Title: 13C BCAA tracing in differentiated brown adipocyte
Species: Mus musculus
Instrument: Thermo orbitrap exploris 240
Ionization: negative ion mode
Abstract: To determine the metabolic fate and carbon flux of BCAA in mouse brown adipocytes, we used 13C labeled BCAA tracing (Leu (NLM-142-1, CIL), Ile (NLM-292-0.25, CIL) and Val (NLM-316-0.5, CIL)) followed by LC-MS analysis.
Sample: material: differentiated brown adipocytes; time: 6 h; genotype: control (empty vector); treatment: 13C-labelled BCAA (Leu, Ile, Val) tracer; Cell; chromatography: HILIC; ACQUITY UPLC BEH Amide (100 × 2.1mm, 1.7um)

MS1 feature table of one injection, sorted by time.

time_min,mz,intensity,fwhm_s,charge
5.14,480.166,1.1e5,3,-
5.14,306.131,1.0e5,9,-
5.14,522.179,9.5e4,6,-
5.15,202.072,7.5e5,4,-
5.15,218.096,6.5e5,5,-
5.15,318.029,4.5e5,3,-
5.15,276.062,4.4e5,8,-
5.15,283.103,3.9e5,9,1
5.15,444.204,3.8e5,3,-
5.15,435.198,3.3e5,4,-
5.15,202.069,3.2e5,4,-
5.15,162.982,3.0e5,75,-
5.15,385.072,2.5e5,9,-
5.15,203.087,2.5e5,4,-
5.15,440.222,2.3e5,3,-
5.15,316.081,2.2e5,8,-
5.15,202.090,2.2e5,3,-
5.15,218.092,2.1e5,5,-
5.15,319.055,2.0e5,7,-
5.15,475.170,1.8e5,3,-
5.15,281.088,1.7e5,4,-
5.15,541.199,1.5e5,4,-
5.15,300.094,1.5e5,8,-
5.15,535.182,1.5e5,3,-
5.15,544.174,1.5e5,3,-
5.15,700.290,1.4e5,3,-
5.15,517.155,1.2e5,3,-
5.15,416.022,1.1e5,75,-
5.15,678.294,1.1e5,4,-
5.15,182.989,1.1e5,68,-
5.15,560.148,1.0e5,6,-
5.15,333.100,9.5e4,3,-
5.15,360.115,9.4e4,8,-
5.15,298.030,9.1e4,8,-
5.15,300.028,9.1e4,8,-
5.15,316.072,9.0e4,8,-
5.15,538.157,7.9e4,3,-
5.15,319.115,7.7e4,8,-
5.17,428.177,2.6e5,8,1
5.17,157.123,1.5e5,138,-
5.17,194.046,1.2e5,11,-
5.18,272.062,7.2e5,4,-
5.18,75.009,3.4e5,57,-
5.18,245.043,2.2e5,4,-
5.18,247.040,7.6e4,5,-
5.18,209.067,7.5e4,6,-
5.19,458.095,7.3e4,8,-
5.21,382.109,2.0e5,9,-
5.21,398.083,9.0e4,8,-
5.21,379.067,7.0e4,8,-
5.22,332.097,6.1e5,8,-
5.22,444.204,2.9e5,3,-
5.22,146.082,2.4e5,4,-
5.22,308.056,2.3e5,8,1
5.22,244.100,2.1e5,8,-
5.22,282.097,1.8e5,9,-
5.22,278.059,1.8e5,8,-
5.22,519.204,1.0e5,2,-
5.22,126.905,8.5e4,20,-
5.22,292.036,8.5e4,4,-
5.22,202.977,8.4e4,3,-
5.22,392.068,7.0e4,8,-
5.24,88.040,7.8e5,3,-
5.24,203.074,5.7e5,4,-
5.24,219.101,4.7e5,4,-
5.24,203.086,3.8e5,4,-
5.24,136.110,3.5e5,5,-
5.24,321.081,3.2e5,9,-
5.24,379.172,1.9e5,3,-
5.24,372.177,1.8e5,4,-
5.24,364.124,1.3e5,9,-
5.24,377.200,1.2e5,3,-
5.24,201.071,1.1e5,4,-
5.24,363.140,8.0e4,8,-
5.24,409.129,7.6e4,3,-
5.24,134.865,7.3e4,6,-
5.25,222.135,1.0e6,4,1
5.25,160.061,6.6e5,4,-
5.25,294.097,4.8e5,5,-
5.25,182.032,4.7e5,4,-
5.25,299.229,4.2e5,3,-
5.25,136.111,3.0e5,4,-
5.25,125.900,2.4e5,5,-
5.25,295.204,2.2e5,3,-
5.25,235.182,2.2e5,49,-
5.25,138.112,2.1e5,4,-
5.25,232.095,1.9e5,4,-
5.25,137.105,1.8e5,3,-
5.25,179.038,1.8e5,35,-
5.25,136.112,1.7e5,3,-
5.25,355.212,1.6e5,4,-
5.25,132.868,1.6e5,4,-
5.25,137.114,1.5e5,3,-
5.25,125.899,1.4e5,6,-
5.25,371.190,1.3e5,4,-
5.25,228.084,1.2e5,3,-
5.25,153.067,1.1e5,7,-
5.25,176.100,9.4e4,3,-
5.25,86.000,8.4e4,30,-
5.25,224.068,7.4e4,7,-
5.25,126.056,7.3e4,7,-
5.25,228.155,7.2e4,3,-
5.26,216.088,6.3e5,4,-
5.26,197.043,4.6e5,11,-
5.26,278.119,4.1e5,7,1
5.26,293.176,2.0e5,6,-
5.26,221.085,1.5e5,4,-
5.26,376.100,1.4e5,6,-
5.26,279.084,1.3e5,3,-
5.26,234.084,1.3e5,5,-
5.26,318.105,9.8e4,3,-
5.26,300.113,8.9e4,5,-
5.26,136.113,7.7e4,4,-
5.26,89.023,7.0e4,7,-
5.28,360.122,1.2e5,7,-
5.28,242.078,1.0e5,11,-
5.29,256.060,6.9e4,6,-
5.30,283.078,3.6e5,6,1
5.30,219.978,1.3e5,20,-
5.32,92.034,1.7e5,4,-
5.33,307.112,4.0e5,3,1
5.33,124.984,3.7e5,4,-
5.33,351.102,2.7e5,5,1
5.33,279.058,2.5e5,3,-
5.33,306.077,2.5e5,3,-
5.33,354.074,2.2e5,6,-
5.33,184.032,1.9e5,3,-
5.33,238.083,1.8e5,7,1
5.33,357.048,1.4e5,5,-
5.33,252.039,1.0e5,3,-
5.33,308.048,8.3e4,7,-
5.33,281.055,7.5e4,3,-
5.33,259.094,7.2e4,13,-
5.33,430.060,7.1e4,5,-
5.35,203.023,1.7e5,38,-
5.37,230.047,3.9e5,4,-
5.37,233.021,3.5e5,3,-
5.37,306.033,2.6e5,4,-
5.37,290.056,2.3e5,4,-
5.37,388.036,1.1e5,4,-
5.37,285.094,1.1e5,4,-
5.37,372.058,9.2e4,3,-
5.37,319.077,7.8e4,2,-
5.37,206.002,7.6e4,3,-
5.37,188.036,7.3e4,4,-
5.39,335.067,4.6e5,7,1
5.39,296.099,2.1e5,4,-
5.39,227.067,1.7e5,7,1
5.39,141.056,8.0e4,7,-
5.40,146.046,2.1e5,5,-
5.40,487.214,7.5e4,3,-
5.40,398.123,7.3e4,6,-
5.42,355.073,6.9e5,5,1
5.42,182.032,5.7e5,6,1
5.42,667.191,2.6e5,3,1
5.42,92.034,2.3e5,4,-
5.42,431.059,2.0e5,4,1
5.42,418.069,1.8e5,5,-
5.42,437.076,1.4e5,5,-
5.42,369.068,1.3e5,4,-
5.42,415.082,1.2e5,5,1
5.42,371.047,1.1e5,4,-
5.42,689.174,9.4e4,3,-
5.42,513.063,8.2e4,5,1
5.42,434.124,7.5e4,4,-
5.42,171.027,6.9e4,4,-
5.43,88.004,1.8e5,14,-
5.43,235.974,1.0e5,40,-
5.44,202.027,1.7e5,38,1
5.44,211.001,1.1e5,4,-
5.47,102.020,1.9e5,7,-
5.47,174.992,1.8e5,19,-
5.47,359.014,7.7e4,10,1
5.49,143.991,1.1e5,8,-
5.49,381.009,8.0e4,8,-
5.50,235.954,1.4e5,14,-
5.51,351.102,4.0e5,3,1
5.51,373.084,3.0e5,3,1
5.51,229.135,2.0e5,3,-
5.51,194.906,1.5e5,7,-
5.51,449.070,9.4e4,3,-
5.51,278.001,8.7e4,14,-
5.51,436.079,8.6e4,3,-
5.51,455.087,8.3e4,3,-
5.51,389.058,8.1e4,3,-
5.51,433.092,7.9e4,3,-
5.51,414.097,7.9e4,3,-
5.51,134.895,7.2e4,17,-
5.53,124.007,3.6e5,3,-
5.54,299.006,2.7e5,9,1
5.54,211.001,1.9e5,3,-
5.54,283.029,1.7e5,10,1
5.54,223.020,1.2e5,8,-
5.56,208.985,5.7e5,3,-
5.56,302.073,2.5e5,6,-
5.56,364.000,1.4e5,3,-
5.56,288.014,1.3e5,3,-
5.56,181.966,1.2e5,3,-
5.56,321.080,8.7e4,3,-
5.56,315.081,8.0e4,9,-
